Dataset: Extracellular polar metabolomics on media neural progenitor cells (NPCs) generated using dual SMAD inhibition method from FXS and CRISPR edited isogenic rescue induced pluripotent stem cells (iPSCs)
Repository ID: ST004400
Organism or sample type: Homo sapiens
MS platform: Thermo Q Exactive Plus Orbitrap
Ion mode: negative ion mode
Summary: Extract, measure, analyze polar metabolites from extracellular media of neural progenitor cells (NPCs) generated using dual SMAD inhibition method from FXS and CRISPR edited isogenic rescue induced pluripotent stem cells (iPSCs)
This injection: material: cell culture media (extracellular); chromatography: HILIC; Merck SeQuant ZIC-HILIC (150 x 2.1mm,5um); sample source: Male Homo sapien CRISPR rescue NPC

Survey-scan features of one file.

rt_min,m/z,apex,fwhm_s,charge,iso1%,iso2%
2.94,187.062,3.6e5,32,-,-,-
2.94,108.055,3.4e5,29,-,-,-
2.94,210.078,3.3e5,26,-,-,-
2.94,138.066,3.2e5,30,-,-,-
2.94,134.071,3.1e5,27,-,-,-
2.94,158.046,3.1e5,29,-,-,-
2.94,183.067,2.8e5,27,-,-,-
2.94,119.024,2.8e5,27,-,-,-
2.94,214.073,2.8e5,27,-,-,-
2.94,96.055,2.8e5,29,-,-,-
2.94,116.024,2.8e5,26,-,-,-
2.94,164.046,2.6e5,27,-,-,-
2.94,161.082,2.6e5,30,-,-,-
2.94,111.055,2.6e5,27,-,-,-
2.94,165.077,2.4e5,30,-,-,-
2.94,200.093,2.3e5,29,-,-,-
2.94,135.055,2.3e5,29,-,-,-
2.94,138.030,2.1e5,29,-,-,-
2.94,174.066,2.0e5,27,-,-,-
2.94,203.093,2.0e5,32,-,-,-
2.94,120.019,2.0e5,29,-,-,-
2.94,164.082,2.0e5,40,-,-,-
2.94,180.015,1.8e5,14,-,-,-
2.94,191.093,1.8e5,33,-,-,-
2.94,169.051,1.6e5,26,-,-,-
2.94,113.034,1.6e5,32,-,-,-
2.94,135.019,1.6e5,27,-,-,-
2.94,204.088,1.6e5,29,-,-,-
2.94,211.073,1.5e5,23,-,-,-
2.94,176.082,1.4e5,29,-,-,-
2.94,203.057,1.3e5,20,-,-,-
2.94,142.040,1.3e5,27,-,-,-
2.94,162.030,1.3e5,27,-,-,-
2.94,199.062,1.3e5,26,-,-,-
2.94,205.072,1.3e5,26,-,-,-
2.94,117.045,1.2e5,30,-,-,-
2.94,140.045,1.2e5,23,-,-,-
2.94,122.071,1.2e5,40,-,-,-
2.94,115.050,1.1e5,29,-,-,-
2.94,177.041,1.1e5,29,-,-,-
2.94,212.057,1.0e5,29,-,-,-
2.94,218.068,1.0e5,16,-,-,-
2.94,123.030,9.8e4,12,-,-,-
2.94,108.032,9.7e4,17,-,-,-
2.94,197.082,8.9e4,16,-,-,-
2.94,181.051,8.6e4,17,-,-,-
2.94,95.060,8.4e4,22,-,-,-
2.94,155.045,8.1e4,20,-,-,-
2.94,158.924,7.8e4,7,-,-,-
2.94,187.097,7.7e4,20,-,-,-
2.94,197.057,7.2e4,14,-,-,-
2.94,84.044,7.0e4,10,-,-,-
2.94,220.101,6.8e4,7,-,-,-
2.94,231.100,6.8e4,17,-,-,-
2.94,168.040,6.6e4,9,-,-,-
2.94,139.014,5.9e4,10,-,-,-
2.94,139.061,5.9e4,12,-,-,-
2.96,89.013,1.9e5,29,-,-,-
2.96,149.035,1.2e5,29,-,-,-
2.96,172.051,1.1e5,17,-,-,-
2.96,182.046,1.0e5,23,-,-,-
2.96,190.061,9.2e4,17,-,-,-
2.96,242.068,8.7e4,6,-,-,-
2.96,92.974,7.1e4,11,-,-,-
2.96,162.959,6.3e4,6,-,-,-
2.99,194.939,1.3e5,33,-,-,-
2.99,220.083,6.5e4,18,-,-,-
2.99,94.982,6.1e4,12,-,-,-
2.99,206.046,6.0e4,10,-,-,-
2.99,231.088,6.0e4,14,-,-,-
3.01,139.050,2.0e5,30,-,-,-
3.01,143.070,1.1e5,24,-,-,-
3.01,150.041,9.5e4,29,-,-,-
3.01,74.991,5.8e4,10,-,-,-
3.03,93.033,5.6e5,34,-,-,-
3.03,195.905,1.3e5,26,-,-,-
3.03,141.066,1.0e5,29,-,-,-
3.03,140.034,9.5e4,14,-,-,-
3.03,126.055,9.5e4,26,-,-,-
3.03,152.034,7.8e4,26,-,-,-
3.03,154.086,7.2e4,32,-,-,-
3.03,186.041,6.0e4,13,-,-,-
3.03,152.038,5.9e4,7,-,-,-
3.06,79.956,1.9e5,19,-,-,-
3.06,136.014,1.3e5,22,-,-,-
3.06,133.991,1.3e5,17,-,-,-
3.06,272.883,1.1e5,123,-,-,-
3.08,125.035,4.6e5,32,-,-,-
3.08,216.088,3.0e5,29,-,-,-
3.08,184.062,2.8e5,27,-,-,-
3.08,201.077,2.8e5,29,-,-,-
3.08,196.062,2.4e5,26,-,-,-
3.08,188.057,2.3e5,29,-,-,-
3.08,166.061,1.7e5,30,-,-,-
3.08,213.078,1.5e5,7,-,-,-
3.08,116.034,1.3e5,32,-,-,-
3.08,115.029,1.2e5,20,-,-,-
3.08,132.039,1.1e5,6,-,-,-
3.08,153.030,1.1e5,27,-,-,-
3.08,227.068,8.8e4,3,-,-,-
3.08,164.899,8.3e4,9,-,-,-
3.08,228.052,6.8e4,30,-,-,-
3.08,259.095,5.9e4,6,-,-,-
3.11,241.083,2.4e5,14,-,-,-
3.11,205.159,1.9e5,37,-,-,-
3.11,162.902,1.2e5,7,-,-,-
3.11,147.055,1.1e5,32,-,-,-
3.11,142.956,9.9e4,10,-,-,-
3.11,146.046,9.4e4,16,-,-,-
3.11,165.040,9.0e4,32,-,-,-
3.11,93.044,8.7e4,26,-,-,-
3.11,215.057,7.5e4,20,-,-,-
3.11,92.032,7.2e4,19,-,-,-
3.13,126.888,2.1e5,9,-,-,-
3.13,117.927,1.4e5,27,-,-,-
3.13,129.038,1.0e5,30,-,-,-
3.15,121.028,4.0e5,30,-,-,-
3.15,136.998,1.5e5,32,-,-,-
3.15,118.004,1.2e5,29,-,-,-
3.15,236.105,8.6e4,150,-,-,-
3.15,271.095,8.0e4,4,-,-,-
3.15,367.028,7.8e4,18,-,-,-
3.15,294.888,6.2e4,4,-,-,-
3.16,604.992,1.5e5,16,-,-,-
3.16,527.015,5.8e4,18,1,34,-
3.18,72.942,2.6e5,6,-,-,-
3.18,152.001,1.8e5,9,-,-,-
3.18,138.019,1.4e5,37,-,-,-
3.18,97.065,1.1e5,21,-,-,-
3.18,336.899,9.8e4,153,1,12,-
3.18,308.978,8.4e4,7,-,-,-
3.20,176.020,4.8e5,18,-,-,-
3.20,126.927,4.7e5,6,-,-,-
3.20,265.148,3.3e5,146,-,-,-
3.20,128.885,3.0e5,7,-,-,-
3.20,312.172,2.3e5,145,-,-,-
3.20,110.974,2.3e5,29,-,-,-
3.20,326.188,2.1e5,150,-,-,-
3.20,356.048,1.7e5,16,1,10,-
3.20,171.138,1.4e5,37,-,-,-
3.20,294.135,8.6e4,4,-,-,-
3.20,248.582,6.3e4,6,-,-,-
3.20,225.052,5.9e4,4,-,-,-
3.22,128.923,4.2e5,11,-,-,-
3.22,375.031,3.8e5,20,-,-,-
3.22,79.956,2.8e5,6,-,-,-
3.22,729.088,2.4e5,10,-,-,-
3.22,415.023,8.6e4,18,-,-,-
3.22,499.150,7.6e4,148,-,-,-
3.22,605.994,6.9e4,14,-,-,-
3.25,128.925,6.9e5,7,-,-,-
3.25,72.942,6.2e5,9,-,-,-
3.25,128.916,5.0e5,9,-,-,-
3.25,128.979,4.7e5,9,-,-,-
3.25,339.200,4.3e5,149,-,-,-
3.25,133.050,3.2e5,9,-,-,-
3.25,84.967,2.5e5,11,-,-,-
3.25,84.917,2.0e5,6,-,-,-
3.25,139.050,1.8e5,6,-,-,-
3.25,97.181,1.5e5,9,-,-,-
3.25,210.931,1.4e5,34,-,-,-
3.25,210.078,1.3e5,6,-,-,-
3.25,394.033,1.1e5,9,-,-,-
3.25,298.157,1.0e5,110,-,-,-
3.25,292.835,8.8e4,9,-,-,-
3.25,564.137,7.5e4,21,-,-,-
3.25,376.034,7.4e4,21,-,-,-
3.27,128.947,3.6e5,7,-,-,-
3.27,238.108,2.9e5,6,-,-,-
3.27,294.832,1.4e5,4,-,-,-
3.27,313.165,9.8e4,44,-,-,-
3.27,327.180,9.7e4,18,-,-,-
3.27,403.048,8.1e4,7,-,-,-
3.28,352.041,2.2e5,24,-,-,-
3.30,72.992,6.5e5,17,-,-,-
3.30,70.945,5.6e5,13,-,-,-
3.30,126.942,5.5e5,9,-,-,-
3.30,128.885,4.8e5,9,-,-,-
3.30,297.153,4.6e5,149,-,-,-
3.30,123.901,3.3e5,19,-,-,-
3.30,84.934,2.7e5,7,-,-,-
3.30,276.861,1.0e5,4,-,-,-
3.30,241.072,9.2e4,7,-,-,-
3.32,84.917,2.4e5,6,-,-,-
3.32,340.203,1.3e5,99,-,-,-
3.32,96.984,1.1e5,11,-,-,-
3.32,411.090,9.2e4,47,-,-,-
3.32,364.889,7.7e4,4,-,-,-
3.32,283.132,7.2e4,4,-,-,-
3.34,82.028,6.6e5,10,-,-,-
3.34,239.140,3.3e5,149,-,-,-
3.34,229.039,1.4e5,10,-,-,-
3.34,485.134,7.7e4,146,-,-,-
3.34,436.858,7.6e4,6,-,-,-
3.34,307.166,6.6e4,3,-,-,-
3.34,357.062,6.2e4,4,-,-,-
3.37,124.990,2.4e5,10,-,-,-
3.37,162.041,1.8e5,86,-,-,-
3.37,205.159,1.5e5,126,-,-,-
3.37,227.104,1.2e5,28,-,-,-
